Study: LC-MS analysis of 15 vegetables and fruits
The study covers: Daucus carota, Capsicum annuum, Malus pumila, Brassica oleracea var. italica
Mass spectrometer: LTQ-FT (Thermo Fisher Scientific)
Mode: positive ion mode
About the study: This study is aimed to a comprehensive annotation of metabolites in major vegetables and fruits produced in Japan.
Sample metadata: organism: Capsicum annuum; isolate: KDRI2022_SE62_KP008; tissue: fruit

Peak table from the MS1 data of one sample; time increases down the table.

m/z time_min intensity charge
249.206 6.23 1.9e4 -
324.206 7.23 3.9e4 -
425.952 9.62 1.9e5 -
537.934 9.62 1.6e5 -
962.236 9.62 1.1e5 -
327.985 9.62 9.8e4 -
426.953 9.62 9.3e4 -
582.892 9.62 7.9e4 -
583.897 9.62 7.2e4 -
378.996 9.62 5.4e4 -
283.025 9.62 4.8e4 -
750.204 9.71 2.1e5 -
309.974 9.71 7.7e4 -
585.893 9.71 7.4e4 -
711.909 9.71 6.5e4 -
540.931 9.71 6.3e4 -
169.045 9.77 1.8e5 -
674.481 9.77 1.4e5 -
538.936 9.77 1.1e5 -
615.794 9.77 9.8e4 -
400.938 9.77 9.5e4 -
613.883 9.82 2.2e5 -
614.739 9.82 2.2e5 -
612.645 9.82 2.1e5 -
151.035 9.82 1.9e5 -
424.955 9.82 1.9e5 -
671.960 9.82 1.6e5 -
539.935 9.82 1.6e5 -
610.563 9.82 1.4e5 -
440.933 9.82 1.1e5 -
213.018 9.82 8.5e4 -
584.890 9.82 7.7e4 -
710.911 9.82 7.3e4 -
402.935 9.82 6.3e4 -
401.940 9.82 6.1e4 -
194.059 9.82 5.9e4 -
427.950 9.82 5.4e4 -
439.932 9.88 2.0e5 -
843.097 9.88 1.9e5 -
218.983 9.88 1.8e5 -
649.989 9.88 1.3e5 -
197.040 9.88 1.3e5 -
234.961 9.88 9.2e4 -
441.930 9.88 8.9e4 -
839.151 9.88 8.1e4 -
146.030 9.88 7.5e4 -
355.978 9.88 3.6e4 -
748.639 9.94 1.7e5 -
208.039 9.94 1.4e5 -
553.910 9.94 1.1e5 -
967.414 9.94 1.1e5 -
394.974 9.94 1.1e5 -
371.958 9.94 9.5e4 -
554.907 9.94 9.1e4 -
847.070 9.94 8.4e4 -
167.013 9.94 7.2e4 -
259.975 9.94 6.5e4 -
749.418 9.94 4.6e4 -
251.160 10.00 1.5e5 -
828.297 10.23 8.0e4 1
324.206 10.30 3.2e4 -
649.980 10.37 2.2e4 -
147.112 10.43 1.8e5 -
461.292 10.43 8.8e4 1
293.218 10.43 8.0e4 -
607.397 10.43 5.6e4 -
638.339 10.43 5.1e4 -
309.165 10.43 4.2e4 -
315.187 10.43 2.8e4 -
493.244 10.49 2.1e4 -
294.195 10.53 4.5e4 -
474.908 10.67 2.0e5 -
306.986 10.67 1.7e5 -
223.024 10.67 1.6e5 -
810.755 10.75 1.4e5 -
610.566 10.82 3.7e4 -
382.762 10.89 2.2e5 -
466.724 10.89 2.0e5 -
298.801 10.89 1.6e5 -
890.493 10.89 1.5e5 -
287.161 10.89 2.6e4 -
550.686 10.96 2.5e5 -
884.534 11.02 2.3e5 -
964.532 11.02 1.2e5 -
798.608 11.10 1.5e5 -
202.030 11.10 3.7e4 -
546.729 11.17 1.5e5 -
966.520 11.17 1.3e5 -
462.766 11.17 9.5e4 -
1138.414 11.17 8.2e4 -
231.989 11.17 3.2e4 -
968.496 11.24 1.7e5 -
675.635 11.24 1.3e5 -
1054.451 11.24 1.2e5 -
888.531 11.24 1.2e5 -
1052.469 11.24 1.1e5 -
613.690 11.24 6.9e4 -
970.504 11.30 1.2e5 -
614.389 11.36 2.5e4 -
175.119 11.43 2.0e5 -
